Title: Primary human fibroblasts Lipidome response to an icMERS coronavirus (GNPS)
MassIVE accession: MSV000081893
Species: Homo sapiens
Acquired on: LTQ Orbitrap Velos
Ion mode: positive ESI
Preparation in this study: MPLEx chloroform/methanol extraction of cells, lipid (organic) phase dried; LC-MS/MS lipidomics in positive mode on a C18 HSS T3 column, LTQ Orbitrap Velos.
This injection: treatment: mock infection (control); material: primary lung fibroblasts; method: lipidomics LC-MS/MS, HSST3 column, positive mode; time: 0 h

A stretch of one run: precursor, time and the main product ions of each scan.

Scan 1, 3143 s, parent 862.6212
(844.706, 999)|(520.564, 394)|(677.661, 138)|(731.746, 112)|(538.645, 96)|(845.729, 41)|(700.644, 31)

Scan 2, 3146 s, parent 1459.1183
(939.692, 999)|(756.646, 765)|(940.706, 758)|(703.647, 591)|(757.689, 489)|(704.663, 320)|(770.740, 85)|(771.681, 54)|(717.689, 37)|(730.661, 32)|(685.749, 32)

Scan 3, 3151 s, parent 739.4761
(184.073, 999)|(598.488, 267)|(311.257, 125)|(185.076, 102)|(312.259, 98)|(647.418, 79)|(283.264, 61)|(309.279, 46)|(121.101, 31)

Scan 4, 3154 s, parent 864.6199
(679.679, 999)|(846.805, 336)|(806.673, 176)|(540.718, 131)|(733.590, 80)|(522.692, 73)|(184.115, 55)|(309.344, 46)|(651.702, 45)|(804.845, 45)|(788.701, 43)|(653.756, 42)|(847.788, 41)|(811.922, 40)

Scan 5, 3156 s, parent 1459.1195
(939.723, 999)|(756.693, 833)|(703.676, 476)|(770.702, 83)|(940.501, 37)

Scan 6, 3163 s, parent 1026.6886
(540.581, 999)|(864.654, 550)|(1009.051, 309)|(702.759, 257)|(1009.906, 208)|(522.690, 176)|(309.340, 127)|(283.278, 119)|(863.572, 108)|(994.858, 98)|(856.815, 89)|(996.812, 83)|(828.733, 64)|(991.019, 52)

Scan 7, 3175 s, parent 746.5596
(184.058, 999)|(185.034, 230)|(186.003, 71)|(687.562, 40)

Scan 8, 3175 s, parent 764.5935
(623.572, 999)|(579.610, 222)|(184.022, 196)|(706.645, 68)|(578.626, 39)|(577.611, 36)

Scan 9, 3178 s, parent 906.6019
(640.737, 999)|(651.652, 615)|(874.834, 608)|(888.943, 505)|(639.734, 339)|(720.667, 338)|(310.242, 267)|(889.741, 217)|(888.229, 212)|(861.119, 212)|(355.214, 194)|(309.381, 190)|(429.214, 188)|(609.741, 132)

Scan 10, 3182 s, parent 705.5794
(184.072, 999)|(185.076, 249)|(186.076, 101)

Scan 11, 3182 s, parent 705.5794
(184.036, 999)|(184.990, 199)|(687.758, 132)|(186.026, 87)

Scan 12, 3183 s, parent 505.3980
(487.530, 999)|(475.571, 608)|(449.522, 103)|(488.440, 99)|(298.366, 89)|(459.708, 70)|(469.506, 64)|(496.869, 53)|(447.483, 52)|(431.364, 49)|(445.444, 45)|(486.569, 41)|(250.308, 39)|(283.285, 38)

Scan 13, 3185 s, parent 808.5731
(184.029, 999)|(185.014, 277)|(186.006, 106)

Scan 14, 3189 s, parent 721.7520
(184.073, 999)|(185.076, 246)|(186.077, 160)|(368.387, 93)|(386.276, 67)|(385.273, 54)

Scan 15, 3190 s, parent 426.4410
(408.463, 999)|(409.362, 167)|(396.478, 40)|(370.448, 32)|(398.475, 31)

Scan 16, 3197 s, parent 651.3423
(634.431, 999)|(295.282, 879)|(322.027, 461)|(633.824, 386)|(594.602, 103)|(595.470, 101)|(277.300, 96)|(632.647, 94)|(591.642, 41)|(341.410, 39)|(593.538, 31)

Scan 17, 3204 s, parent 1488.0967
(782.635, 999)|(706.633, 771)|(756.701, 251)|(732.631, 168)|(796.675, 141)|(781.670, 114)|(720.713, 100)|(707.691, 95)|(780.774, 70)|(1429.261, 65)|(965.749, 56)|(744.649, 56)|(889.803, 48)|(770.795, 39)

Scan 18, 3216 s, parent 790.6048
(649.586, 999)|(605.647, 833)|(732.727, 168)|(604.651, 84)|(603.619, 59)|(184.013, 58)|(650.249, 34)

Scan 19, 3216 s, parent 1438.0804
(732.635, 999)|(706.641, 792)|(915.720, 212)|(746.644, 147)|(733.639, 119)|(705.751, 118)|(916.721, 106)|(720.661, 100)|(889.694, 46)|(1379.303, 43)|(707.434, 34)

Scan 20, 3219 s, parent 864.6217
(733.644, 999)|(540.592, 429)|(732.661, 207)|(679.719, 172)|(832.736, 50)|(846.831, 46)|(702.780, 44)|(598.636, 35)|(806.760, 32)

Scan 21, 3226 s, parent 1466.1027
(733.693, 999)|(732.709, 854)|(734.668, 283)|(747.700, 159)|(746.716, 127)|(916.768, 56)|(748.679, 49)|(915.770, 46)|(1406.169, 37)

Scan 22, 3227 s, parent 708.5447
(184.073, 999)|(185.076, 260)|(186.077, 120)|(124.999, 54)|(309.278, 43)

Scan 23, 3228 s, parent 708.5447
(184.059, 999)|(185.037, 264)|(309.385, 107)|(185.988, 78)|(423.421, 73)|(310.279, 46)|(368.386, 35)

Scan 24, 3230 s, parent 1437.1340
(915.729, 999)|(732.678, 995)|(705.723, 671)|(746.701, 98)|(916.721, 82)|(733.652, 60)|(719.750, 43)|(704.673, 33)|(917.796, 32)

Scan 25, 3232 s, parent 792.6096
(184.072, 999)|(609.482, 292)|(733.475, 180)|(146.981, 176)|(587.499, 69)|(651.524, 42)|(185.076, 39)

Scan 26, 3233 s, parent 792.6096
(733.613, 999)|(651.658, 352)|(609.660, 165)|(184.066, 125)|(607.738, 61)|(774.814, 59)|(734.716, 38)|(650.631, 31)

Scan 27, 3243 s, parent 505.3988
(487.472, 999)|(449.339, 201)|(475.564, 193)|(473.568, 114)|(496.927, 83)|(447.393, 78)|(445.394, 64)|(488.445, 57)|(283.213, 51)|(429.492, 36)|(474.525, 30)

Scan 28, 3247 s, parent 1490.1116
(758.695, 999)|(732.654, 949)|(746.683, 131)|(772.708, 131)|(757.779, 94)|(733.628, 74)|(915.759, 67)|(941.753, 62)|(1431.247, 55)|(756.689, 55)

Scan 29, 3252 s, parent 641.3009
(624.358, 999)|(267.267, 623)|(340.001, 269)|(623.745, 195)|(622.796, 86)

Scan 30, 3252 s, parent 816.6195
(631.679, 999)|(757.604, 345)|(630.672, 182)|(629.693, 111)|(184.033, 110)|(675.608, 65)|(798.769, 59)|(633.534, 54)|(799.703, 49)|(756.934, 36)

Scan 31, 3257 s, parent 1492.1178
(759.687, 999)|(733.681, 938)|(758.696, 858)|(732.694, 830)|(760.680, 266)|(734.674, 256)|(773.800, 149)|(747.685, 142)|(772.714, 129)|(746.684, 112)|(1432.264, 79)|(942.756, 61)|(1433.355, 57)|(915.779, 46)

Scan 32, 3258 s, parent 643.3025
(626.379, 999)|(625.560, 334)|(267.324, 315)|(342.151, 139)|(269.337, 136)|(268.302, 91)|(340.096, 76)|(624.295, 48)|(341.177, 37)

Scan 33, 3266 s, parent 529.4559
(412.482, 999)|(511.518, 101)|(398.455, 79)|(510.771, 45)|(473.476, 36)

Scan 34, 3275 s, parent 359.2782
(135.116, 999)|(95.085, 941)|(301.209, 929)|(163.148, 894)|(251.049, 877)|(136.080, 745)|(101.910, 718)|(132.838, 702)|(323.225, 698)|(311.954, 695)|(210.938, 667)|(94.960, 560)

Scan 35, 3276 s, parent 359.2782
(247.101, 999)|(135.020, 820)|(331.324, 152)|(205.242, 145)|(177.174, 116)|(191.183, 90)|(163.038, 70)|(159.135, 70)|(233.171, 70)|(315.256, 64)|(117.054, 61)|(289.281, 58)|(229.132, 57)|(332.293, 55)

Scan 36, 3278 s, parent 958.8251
(940.827, 999)|(772.686, 604)|(942.003, 475)|(923.959, 311)|(605.647, 276)|(255.286, 266)|(900.812, 263)|(758.708, 258)|(926.874, 257)|(283.314, 254)|(309.179, 217)|(341.839, 216)|(833.221, 190)|(702.623, 180)

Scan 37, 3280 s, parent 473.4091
(361.253, 999)|(342.379, 676)|(360.304, 588)|(132.081, 330)|(134.954, 267)|(248.111, 196)|(417.276, 174)|(247.024, 128)|(249.127, 114)|(136.979, 103)|(135.946, 96)|(455.447, 78)|(202.148, 37)|(201.031, 32)

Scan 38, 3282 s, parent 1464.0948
(732.675, 999)|(758.688, 188)|(746.707, 149)|(706.675, 120)|(915.775, 53)|(941.748, 44)|(1405.174, 41)|(733.396, 39)|(705.742, 35)|(759.708, 31)

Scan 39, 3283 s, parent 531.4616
(513.555, 999)|(345.224, 527)|(414.509, 332)|(273.166, 237)|(413.497, 220)|(291.255, 144)|(472.489, 97)|(512.660, 83)|(471.452, 72)|(475.351, 44)|(405.485, 39)|(264.288, 39)|(419.475, 38)|(514.567, 37)

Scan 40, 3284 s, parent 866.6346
(681.682, 999)|(735.659, 221)|(848.781, 167)|(725.698, 111)|(808.705, 110)|(611.640, 73)|(734.666, 71)|(683.630, 64)|(781.843, 57)|(807.740, 56)|(733.781, 39)|(782.716, 30)

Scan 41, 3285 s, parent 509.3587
(491.585, 999)|(453.449, 309)|(492.574, 170)|(452.487, 163)|(449.449, 114)|(475.660, 96)|(473.514, 86)|(437.504, 77)|(477.564, 58)|(467.678, 56)|(325.046, 51)|(435.523, 50)|(395.396, 49)|(253.306, 47)

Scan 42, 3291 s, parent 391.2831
(279.113, 999)|(148.958, 808)|(113.091, 265)|(261.003, 237)|(166.963, 174)|(373.404, 150)

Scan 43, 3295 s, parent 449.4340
(431.485, 999)|(309.320, 331)|(365.397, 287)|(323.328, 267)|(281.261, 250)|(267.255, 247)|(295.269, 218)|(351.341, 184)|(253.216, 177)|(403.479, 176)|(239.216, 171)|(337.327, 169)|(225.196, 164)|(393.450, 156)

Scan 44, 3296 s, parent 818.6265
(759.574, 999)|(563.599, 543)|(677.762, 318)|(633.732, 283)|(800.791, 224)|(184.107, 212)|(635.715, 186)|(760.772, 99)|(605.710, 80)|(649.629, 79)|(606.741, 77)|(631.808, 61)|(632.809, 50)|(676.559, 47)

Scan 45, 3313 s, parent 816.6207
(631.687, 999)|(675.670, 699)|(184.122, 122)|(629.803, 110)|(758.823, 97)|(757.681, 92)|(630.698, 81)|(798.779, 74)|(718.674, 43)|(799.863, 41)

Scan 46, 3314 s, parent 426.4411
(409.441, 999)|(408.363, 588)|(259.208, 393)|(300.282, 150)|(370.445, 109)|(369.351, 78)|(354.391, 74)|(155.058, 70)|(391.373, 65)|(368.367, 58)|(356.387, 57)|(382.434, 43)|(324.402, 41)|(287.120, 41)

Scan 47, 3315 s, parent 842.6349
(657.719, 999)|(656.732, 188)|(783.648, 181)|(655.710, 101)|(824.960, 67)|(784.755, 47)|(184.053, 40)|(659.658, 39)|(701.740, 37)

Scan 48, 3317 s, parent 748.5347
(184.073, 999)|(185.076, 220)|(186.077, 100)

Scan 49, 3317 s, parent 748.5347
(390.281, 999)|(184.032, 418)|(359.288, 248)|(730.650, 188)|(388.306, 128)|(185.024, 108)|(186.008, 37)

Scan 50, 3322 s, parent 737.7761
(369.391, 999)|(184.072, 657)|(368.387, 519)|(370.395, 487)|(185.076, 166)|(388.292, 89)|(186.076, 67)|(575.492, 52)|(639.448, 43)|(187.081, 42)|(667.546, 38)|(515.660, 37)|(581.744, 36)|(304.973, 36)

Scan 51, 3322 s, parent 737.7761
(369.414, 999)|(368.431, 530)|(370.406, 491)

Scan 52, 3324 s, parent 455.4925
(395.472, 999)|(437.536, 297)|(420.504, 204)|(399.292, 113)|(218.244, 74)|(396.465, 53)|(385.460, 31)|(187.233, 30)

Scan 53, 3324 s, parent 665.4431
(184.072, 999)|(185.076, 163)|(309.277, 150)|(497.271, 117)|(496.267, 113)|(553.347, 102)|(553.276, 99)|(609.403, 71)|(648.538, 59)|(571.283, 45)|(371.043, 41)|(603.596, 41)|(473.849, 40)|(341.236, 39)

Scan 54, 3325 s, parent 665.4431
(609.534, 999)|(647.691, 581)|(608.549, 488)|(646.760, 283)|(607.666, 252)|(648.710, 236)|(184.076, 230)|(630.683, 230)|(553.500, 103)|(629.661, 64)|(606.683, 60)|(605.758, 56)|(623.565, 56)|(633.669, 51)

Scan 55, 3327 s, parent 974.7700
(495.263, 999)|(551.326, 561)|(439.202, 405)|(281.246, 150)|(309.277, 139)|(282.249, 119)|(310.280, 108)|(607.390, 105)|(368.388, 86)|(311.284, 46)|(383.137, 44)|(184.073, 40)|(372.201, 32)

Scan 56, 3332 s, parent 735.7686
(369.390, 999)|(368.387, 978)|(184.073, 536)|(387.287, 183)|(185.076, 110)|(186.076, 86)|(361.271, 63)|(350.241, 33)

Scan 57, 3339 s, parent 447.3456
(289.171, 999)|(141.103, 565)|(307.211, 307)|(85.118, 134)|(99.122, 108)|(429.511, 99)|(431.186, 52)|(149.027, 39)|(287.997, 30)

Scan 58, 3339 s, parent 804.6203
(184.073, 999)|(621.483, 218)|(146.981, 170)|(179.982, 42)|(599.503, 34)|(124.999, 30)

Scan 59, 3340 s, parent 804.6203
(745.563, 999)|(761.502, 344)|(663.554, 252)|(621.567, 164)|(184.020, 122)|(605.614, 116)|(619.717, 64)|(786.748, 55)|(746.602, 51)

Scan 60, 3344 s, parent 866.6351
(681.701, 999)|(611.671, 294)|(848.828, 206)|(610.629, 112)|(725.646, 104)|(808.849, 89)|(749.706, 68)|(735.833, 63)|(806.686, 53)|(834.862, 48)|(849.835, 45)|(609.950, 44)|(479.445, 42)|(779.658, 41)
